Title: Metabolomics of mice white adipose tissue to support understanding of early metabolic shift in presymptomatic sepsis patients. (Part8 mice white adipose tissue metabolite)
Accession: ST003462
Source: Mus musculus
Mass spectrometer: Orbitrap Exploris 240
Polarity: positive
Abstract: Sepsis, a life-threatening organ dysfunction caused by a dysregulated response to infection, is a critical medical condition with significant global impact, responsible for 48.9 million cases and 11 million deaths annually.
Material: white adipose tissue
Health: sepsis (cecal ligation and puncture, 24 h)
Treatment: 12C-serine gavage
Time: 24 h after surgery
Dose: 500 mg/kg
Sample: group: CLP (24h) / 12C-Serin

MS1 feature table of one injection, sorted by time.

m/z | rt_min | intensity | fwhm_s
133.959 | 0.11 | 5.3e4 | 15
148.973 | 0.13 | 5.7e4 | 12
191.972 | 0.14 | 2.9e5 | 61
104.963 | 0.14 | 2.9e5 | 27
130.963 | 0.14 | 1.2e5 | 14
485.811 | 0.14 | 8.6e4 | 57
246.862 | 0.14 | 6.4e4 | 57
499.827 | 0.14 | 5.7e4 | 11
308.936 | 0.14 | 5.5e4 | 23
149.972 | 0.14 | 5.2e4 | 22
278.888 | 0.15 | 9.0e4 | 12
136.990 | 0.15 | 7.3e4 | 10
281.912 | 0.16 | 6.9e4 | 24
145.954 | 0.16 | 5.3e4 | 42
103.979 | 0.21 | 7.1e4 | 34
96.982 | 0.22 | 1.9e5 | 38
181.987 | 0.22 | 5.6e4 | 24
81.954 | 0.24 | 1.8e5 | 37
98.980 | 0.24 | 9.5e4 | 36
79.956 | 0.25 | 4.1e5 | 20
157.018 | 0.25 | 7.9e4 | 30
97.966 | 0.26 | 8.8e4 | 46
160.013 | 0.26 | 6.1e4 | 31
173.029 | 0.28 | 2.4e5 | 23
403.860 | 0.28 | 8.8e4 | 19
161.010 | 0.28 | 7.3e4 | 25
417.840 | 0.29 | 1.6e5 | 30
430.823 | 0.31 | 8.3e4 | 37
258.901 | 0.32 | 8.8e4 | 48
415.845 | 0.32 | 5.7e4 | 21
431.819 | 0.33 | 5.0e5 | 37
158.017 | 0.33 | 8.3e4 | 29
429.824 | 0.35 | 1.3e5 | 37
677.335 | 0.37 | 6.5e4 | 17
433.818 | 0.38 | 9.1e4 | 36
89.964 | 0.42 | 4.9e5 | 20
398.805 | 0.49 | 5.0e4 | 48
88.076 | 0.52 | 2.8e5 | 43
418.811 | 0.54 | 1.1e5 | 50
463.826 | 0.56 | 5.6e4 | 46
400.800 | 0.58 | 2.0e5 | 49
462.825 | 0.60 | 3.2e5 | 46
480.836 | 0.60 | 1.2e5 | 47
172.992 | 0.62 | 1.8e5 | 48
460.830 | 0.62 | 8.6e4 | 45
482.835 | 0.62 | 6.9e4 | 45
118.966 | 0.64 | 1.6e5 | 51
90.971 | 0.68 | 1.1e5 | 48
115.963 | 0.71 | 1.0e5 | 60
464.825 | 0.71 | 5.4e4 | 46
505.831 | 0.71 | 5.0e4 | 45
461.830 | 0.73 | 5.6e4 | 45
137.970 | 0.85 | 8.1e4 | 62
463.808 | 0.87 | 7.4e4 | 42
363.790 | 0.87 | 6.3e4 | 54
318.792 | 0.87 | 5.6e4 | 41
281.899 | 0.88 | 8.6e4 | 55
470.811 | 0.88 | 7.3e4 | 48
484.828 | 0.89 | 1.3e5 | 48
467.801 | 0.89 | 6.6e4 | 56
264.873 | 0.90 | 2.9e5 | 55
263.889 | 0.90 | 2.5e5 | 55
282.883 | 0.90 | 1.1e5 | 55
129.139 | 0.92 | 4.3e5 | 6
303.148 | 0.92 | 6.4e4 | 3
80.049 | 0.93 | 2.6e5 | 23
305.148 | 0.93 | 8.6e4 | 3
265.145 | 0.93 | 6.8e4 | 3
293.119 | 0.93 | 5.8e4 | 3
464.722 | 0.93 | 5.2e4 | 54
204.220 | 0.93 | 5.0e4 | 4
252.897 | 0.94 | 6.2e4 | 33
72.961 | 0.94 | 5.7e4 | 42
322.879 | 0.94 | 5.7e4 | 38
72.081 | 0.95 | 2.5e5 | 2
248.090 | 0.96 | 1.5e5 | 4
75.092 | 0.96 | 7.0e4 | 4
250.086 | 0.96 | 6.6e4 | 4
208.087 | 0.96 | 6.2e4 | 4
160.181 | 0.96 | 6.0e4 | 5
246.090 | 0.96 | 5.9e4 | 3
112.112 | 0.96 | 5.4e4 | 6
80.049 | 0.99 | 2.6e5 | 16
114.091 | 1.00 | 2.6e5 | 16
102.970 | 1.00 | 1.9e5 | 3
446.853 | 1.00 | 5.5e4 | 5
134.996 | 1.01 | 1.2e5 | 3
120.957 | 1.01 | 4.9e4 | 4
148.976 | 1.02 | 5.8e5 | 4
102.970 | 1.02 | 5.1e5 | 4
232.928 | 1.02 | 3.6e5 | 3
116.986 | 1.02 | 3.2e5 | 4
119.019 | 1.02 | 2.0e5 | 4
230.890 | 1.02 | 1.9e5 | 4
214.918 | 1.02 | 1.6e5 | 3
216.951 | 1.02 | 1.3e5 | 3
266.911 | 1.02 | 1.2e5 | 4
250.939 | 1.02 | 1.0e5 | 3
86.993 | 1.02 | 1.0e5 | 3
105.003 | 1.02 | 9.6e4 | 4
378.858 | 1.02 | 9.1e4 | 3
101.008 | 1.02 | 8.9e4 | 3
490.805 | 1.02 | 8.2e4 | 3
166.986 | 1.02 | 7.8e4 | 4
132.998 | 1.02 | 7.7e4 | 3
234.961 | 1.02 | 7.3e4 | 3
247.916 | 1.02 | 7.2e4 | 4
506.778 | 1.02 | 6.7e4 | 4
120.981 | 1.02 | 6.4e4 | 4
362.886 | 1.02 | 6.3e4 | 3
88.953 | 1.02 | 6.1e4 | 4
360.848 | 1.02 | 6.0e4 | 3
89.107 | 1.04 | 2.7e5 | 3
189.073 | 1.07 | 1.6e5 | 7
115.037 | 1.07 | 1.0e5 | 5
261.037 | 1.07 | 8.4e4 | 4
236.907 | 1.08 | 3.6e5 | 2
95.060 | 1.08 | 3.1e5 | 4
258.899 | 1.08 | 2.7e5 | 2
298.187 | 1.08 | 1.9e5 | 3
140.068 | 1.08 | 1.5e5 | 4
147.113 | 1.08 | 1.5e5 | 4
168.919 | 1.08 | 1.3e5 | 4
169.095 | 1.08 | 1.0e5 | 3
253.910 | 1.08 | 5.1e4 | 3
306.894 | 1.08 | 5.0e4 | 4
164.930 | 1.10 | 5.6e5 | 3
142.948 | 1.10 | 2.5e5 | 3
120.966 | 1.10 | 1.3e5 | 4
283.019 | 1.10 | 9.3e4 | 4
84.911 | 1.10 | 6.9e4 | 3
255.157 | 1.10 | 5.9e4 | 4
82.945 | 1.11 | 2.4e5 | 2
216.923 | 1.11 | 1.8e5 | 2
275.053 | 1.11 | 1.6e5 | 4
173.078 | 1.11 | 6.0e4 | 4
241.031 | 1.12 | 2.1e5 | 3
142.026 | 1.12 | 1.3e5 | 3
98.984 | 1.12 | 8.8e4 | 3
243.026 | 1.12 | 7.0e4 | 3
106.050 | 1.13 | 5.2e5 | 3
383.116 | 1.13 | 4.1e5 | 2
76.039 | 1.13 | 3.4e5 | 3
169.986 | 1.13 | 3.2e5 | 2
88.039 | 1.13 | 1.5e5 | 3
107.930 | 1.13 | 1.2e5 | 3
181.071 | 1.13 | 1.0e5 | 3
109.028 | 1.13 | 7.1e4 | 3
161.128 | 1.13 | 6.9e4 | 4
173.021 | 1.13 | 5.1e4 | 3
113.000 | 1.14 | 5.5e5 | 3
310.935 | 1.14 | 4.3e5 | 2
170.092 | 1.14 | 3.9e5 | 3
346.912 | 1.14 | 3.8e5 | 2
148.004 | 1.14 | 3.7e5 | 3
344.915 | 1.14 | 3.6e5 | 2
189.160 | 1.14 | 3.4e5 | 3
133.061 | 1.14 | 2.7e5 | 3
108.011 | 1.14 | 1.7e5 | 3
134.045 | 1.14 | 1.3e5 | 3
348.909 | 1.14 | 1.1e5 | 2
251.037 | 1.14 | 8.6e4 | 2
87.055 | 1.14 | 7.1e4 | 3
326.938 | 1.14 | 5.9e4 | 3
167.091 | 1.14 | 5.6e4 | 7
206.055 | 1.15 | 2.7e5 | 3
196.968 | 1.15 | 1.9e5 | 4
86.096 | 1.15 | 1.4e5 | 4
109.076 | 1.15 | 1.3e5 | 3
273.969 | 1.15 | 7.4e4 | 2
252.144 | 1.15 | 6.7e4 | 8
185.071 | 1.15 | 5.2e4 | 3
90.055 | 1.16 | 4.8e5 | 3
175.144 | 1.16 | 1.2e5 | 3
216.063 | 1.16 | 7.5e4 | 3
118.966 | 1.18 | 8.8e4 | 15
101.071 | 1.19 | 1.7e5 | 3
148.097 | 1.19 | 1.3e5 | 5
148.074 | 1.19 | 5.6e4 | 3
120.066 | 1.20 | 2.3e5 | 3
90.971 | 1.20 | 8.3e4 | 15
462.825 | 1.20 | 6.8e4 | 4
169.058 | 1.20 | 5.3e4 | 3
104.107 | 1.21 | 5.7e5 | 2
102.091 | 1.21 | 2.2e5 | 3
132.102 | 1.21 | 1.5e5 | 5
132.066 | 1.21 | 7.0e4 | 3
198.097 | 1.22 | 5.4e5 | 3
73.969 | 1.22 | 3.7e5 | 7
180.087 | 1.22 | 3.5e5 | 3
283.110 | 1.22 | 3.1e5 | 2
140.143 | 1.22 | 3.1e5 | 3
280.092 | 1.22 | 2.7e5 | 3
135.081 | 1.22 | 2.5e5 | 3
76.076 | 1.22 | 1.9e5 | 3
170.092 | 1.22 | 1.6e5 | 4
102.055 | 1.22 | 1.4e5 | 3
219.027 | 1.22 | 1.4e5 | 3
85.028 | 1.22 | 1.0e5 | 3
224.094 | 1.22 | 9.8e4 | 2
